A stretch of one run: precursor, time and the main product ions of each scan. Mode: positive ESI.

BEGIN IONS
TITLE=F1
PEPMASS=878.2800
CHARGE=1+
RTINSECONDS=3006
280.996 257
341.024 133
355.034 999
371.097 312
429.043 361
445.127 320
503.160 315
519.225 104
577.077 151
602.351 143
623.656 103
695.572 115
776.549 74
791.630 111
815.115 735
819.545 412
859.778 101
860.578 328
END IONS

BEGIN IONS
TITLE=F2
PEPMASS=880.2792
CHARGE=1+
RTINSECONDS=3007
99.122 57
104.106 50
104.873 60
135.869 63
183.798 57
184.073 999
214.228 50
282.245 61
352.033 58
478.269 68
504.846 57
517.424 60
573.361 68
591.198 55
599.580 52
786.372 59
793.476 153
845.099 64
END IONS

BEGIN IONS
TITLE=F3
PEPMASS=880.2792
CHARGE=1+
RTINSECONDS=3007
183.995 217
352.303 279
355.146 523
356.196 262
357.077 382
371.176 198
431.096 145
445.235 191
447.212 161
505.185 163
635.720 280
636.674 999
793.601 600
817.373 565
820.683 268
821.568 174
861.844 350
862.802 223
END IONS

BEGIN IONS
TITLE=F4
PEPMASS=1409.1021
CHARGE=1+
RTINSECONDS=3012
685.624 26
686.704 24
703.614 599
704.647 623
705.716 33
706.593 727
707.587 676
717.711 21
718.698 57
720.671 95
721.661 74
887.732 24
889.693 887
890.640 999
891.316 41
1351.237 25
END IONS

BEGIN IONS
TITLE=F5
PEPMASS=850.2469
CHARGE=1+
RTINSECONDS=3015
280.989 180
341.161 87
355.020 505
371.076 203
429.151 152
445.135 200
503.128 177
512.354 359
519.147 133
576.935 217
593.176 83
651.613 102
665.632 286
790.499 170
791.662 93
815.070 999
831.705 94
832.675 300
END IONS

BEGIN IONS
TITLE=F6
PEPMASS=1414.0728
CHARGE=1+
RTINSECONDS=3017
706.600 607
707.585 999
708.562 602
720.616 79
721.646 148
722.576 80
890.676 66
891.626 49
1355.106 64
END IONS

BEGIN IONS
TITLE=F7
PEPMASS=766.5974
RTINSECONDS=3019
183.980 660
185.110 30
364.368 43
480.342 36
496.330 188
583.502 206
623.595 69
624.644 130
625.529 999
661.511 34
703.655 35
707.459 945
708.536 418
721.425 438
728.719 57
734.665 39
748.473 161
749.525 92
END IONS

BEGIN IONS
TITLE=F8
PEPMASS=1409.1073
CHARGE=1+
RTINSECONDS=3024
685.706 29
703.601 568
706.570 756
717.661 28
720.604 72
889.651 999
890.406 38
END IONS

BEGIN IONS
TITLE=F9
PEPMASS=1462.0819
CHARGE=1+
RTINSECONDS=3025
706.549 855
720.594 152
756.587 999
770.603 152
889.630 50
939.707 55
1403.078 41
END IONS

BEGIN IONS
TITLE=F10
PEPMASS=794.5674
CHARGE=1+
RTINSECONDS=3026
183.967 999
403.279 25
508.412 26
577.549 142
653.520 238
734.585 20
735.473 72
776.598 81
END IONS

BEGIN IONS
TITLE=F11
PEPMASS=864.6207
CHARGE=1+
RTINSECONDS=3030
184.001 84
540.590 579
579.668 44
606.496 52
679.629 999
680.441 48
682.540 45
702.584 101
723.770 49
728.635 333
783.865 45
801.500 103
802.336 69
804.703 116
805.589 254
806.681 849
846.658 521
847.731 73
END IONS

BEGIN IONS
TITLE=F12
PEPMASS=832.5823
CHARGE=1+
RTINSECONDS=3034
184.024 999
280.998 26
355.059 140
503.152 21
647.579 160
771.553 32
772.546 219
773.559 99
774.551 31
814.791 33
END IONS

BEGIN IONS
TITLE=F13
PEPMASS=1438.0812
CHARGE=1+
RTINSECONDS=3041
706.557 912
707.491 26
720.585 144
732.536 999
746.567 154
889.629 58
915.604 60
1379.066 50
END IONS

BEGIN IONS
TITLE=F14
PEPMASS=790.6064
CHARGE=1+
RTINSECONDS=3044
91.055 25
95.086 42
104.107 22
109.101 34
119.085 28
121.101 25
124.999 25
133.101 34
184.073 999
185.077 24
203.180 28
207.052 34
262.253 23
264.268 24
363.289 95
605.550 126
649.517 142
END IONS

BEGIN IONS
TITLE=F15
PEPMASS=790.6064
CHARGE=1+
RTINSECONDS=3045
184.073 68
604.717 23
605.608 872
606.383 31
649.556 999
650.502 27
730.630 31
731.557 28
732.598 393
772.703 40
END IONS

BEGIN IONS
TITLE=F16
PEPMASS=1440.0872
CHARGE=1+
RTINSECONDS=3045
706.580 535
707.587 809
708.580 475
720.611 88
721.607 108
722.642 67
732.604 530
733.609 999
734.608 596
746.620 76
747.657 116
748.608 91
890.672 51
891.656 31
915.731 22
916.682 35
917.709 40
1381.133 98
END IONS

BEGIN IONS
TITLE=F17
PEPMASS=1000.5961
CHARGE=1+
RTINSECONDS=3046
543.251 217
570.280 264
578.606 226
596.691 212
601.612 219
624.691 189
633.665 193
690.143 198
720.833 218
729.788 190
734.777 240
884.713 202
925.919 206
941.147 999
941.822 533
954.882 242
968.489 182
982.885 922
END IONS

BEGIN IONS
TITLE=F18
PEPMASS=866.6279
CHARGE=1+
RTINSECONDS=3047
184.049 268
478.287 68
568.287 61
579.800 64
593.578 84
681.668 999
683.646 134
728.597 113
742.611 98
760.710 61
803.579 66
806.694 183
807.574 418
808.625 387
821.859 80
828.678 114
848.630 844
849.661 208
END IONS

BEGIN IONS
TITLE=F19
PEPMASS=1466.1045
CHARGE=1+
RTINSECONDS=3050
732.604 575
733.596 999
734.564 550
746.591 83
747.586 135
748.588 86
915.571 31
916.690 52
917.671 45
1407.229 47
END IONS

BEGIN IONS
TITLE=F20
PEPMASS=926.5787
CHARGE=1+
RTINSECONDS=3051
302.209 57
303.117 93
304.251 73
388.120 61
500.296 81
538.415 104
550.329 155
552.549 60
684.745 65
704.709 62
800.715 69
829.616 68
851.645 58
863.612 76
866.635 405
867.624 183
908.680 999
909.667 82
END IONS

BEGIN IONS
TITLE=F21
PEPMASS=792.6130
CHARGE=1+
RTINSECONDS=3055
183.991 466
605.650 90
606.708 134
607.632 687
609.589 75
623.640 319
649.620 59
650.555 102
651.557 756
652.467 46
732.676 93
733.552 492
734.627 999
755.665 47
756.567 52
774.618 422
775.640 120
783.274 46
END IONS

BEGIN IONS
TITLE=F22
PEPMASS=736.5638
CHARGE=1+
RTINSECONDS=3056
125.000 31
184.073 999
185.077 303
186.077 325
187.081 87
END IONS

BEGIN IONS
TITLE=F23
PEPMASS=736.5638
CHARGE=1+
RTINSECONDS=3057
184.038 999
185.005 492
186.010 507
187.024 124
553.587 24
677.537 115
718.609 51
END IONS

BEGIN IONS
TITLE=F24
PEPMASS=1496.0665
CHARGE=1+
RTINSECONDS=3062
706.575 69
732.593 786
733.620 68
746.651 189
748.636 95
763.657 125
764.568 999
778.714 59
790.541 54
915.806 41
947.650 81
1002.517 72
1129.564 625
1130.285 254
1130.900 213
1132.052 68
1437.066 211
1478.229 87
END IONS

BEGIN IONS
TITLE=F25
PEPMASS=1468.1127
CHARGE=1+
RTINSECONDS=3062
732.604 302
733.645 796
734.660 999
735.621 759
736.609 269
746.594 38
747.608 109
748.629 139
749.676 106
750.637 46
916.803 28
917.702 55
918.682 58
919.798 31
1409.032 102
END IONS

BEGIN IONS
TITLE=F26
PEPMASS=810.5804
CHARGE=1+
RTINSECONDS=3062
102.055 36
125.000 30
184.073 999
185.077 289
186.077 223
187.081 43
262.050 40
611.534 25
END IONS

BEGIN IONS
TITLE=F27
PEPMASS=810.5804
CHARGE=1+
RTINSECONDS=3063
184.017 999
185.002 345
185.960 271
186.958 66
261.942 80
537.545 47
611.562 337
625.610 200
669.672 62
691.610 25
698.709 24
709.483 69
728.624 167
751.539 51
792.484 152
793.641 32
END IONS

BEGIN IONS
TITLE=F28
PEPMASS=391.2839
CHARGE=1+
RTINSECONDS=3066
113.088 372
148.971 946
166.945 222
261.017 279
279.117 999
373.282 84
374.168 24
END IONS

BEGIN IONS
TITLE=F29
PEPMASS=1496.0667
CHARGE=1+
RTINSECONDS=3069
729.999 85
731.722 85
732.684 497
733.702 250
747.649 94
748.871 73
764.442 291
765.607 325
766.733 999
780.637 77
794.691 94
1004.082 75
1004.802 125
1130.667 208
1131.949 750
1395.519 137
1439.176 150
1480.047 64
END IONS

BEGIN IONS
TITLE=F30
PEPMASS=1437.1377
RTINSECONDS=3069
704.895 45
705.599 651
719.539 27
731.715 23
732.583 999
733.477 47
734.656 25
746.646 85
747.640 20
915.642 978
916.501 68
917.615 22
END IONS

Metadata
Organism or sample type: Mus musculus
Instrument: LTQ Orbitrap Velos Pro
Study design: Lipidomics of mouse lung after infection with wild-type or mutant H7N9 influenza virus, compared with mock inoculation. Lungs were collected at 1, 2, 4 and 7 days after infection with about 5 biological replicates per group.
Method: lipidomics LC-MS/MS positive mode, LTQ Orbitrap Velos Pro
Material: lung
Time: 4 days
Title: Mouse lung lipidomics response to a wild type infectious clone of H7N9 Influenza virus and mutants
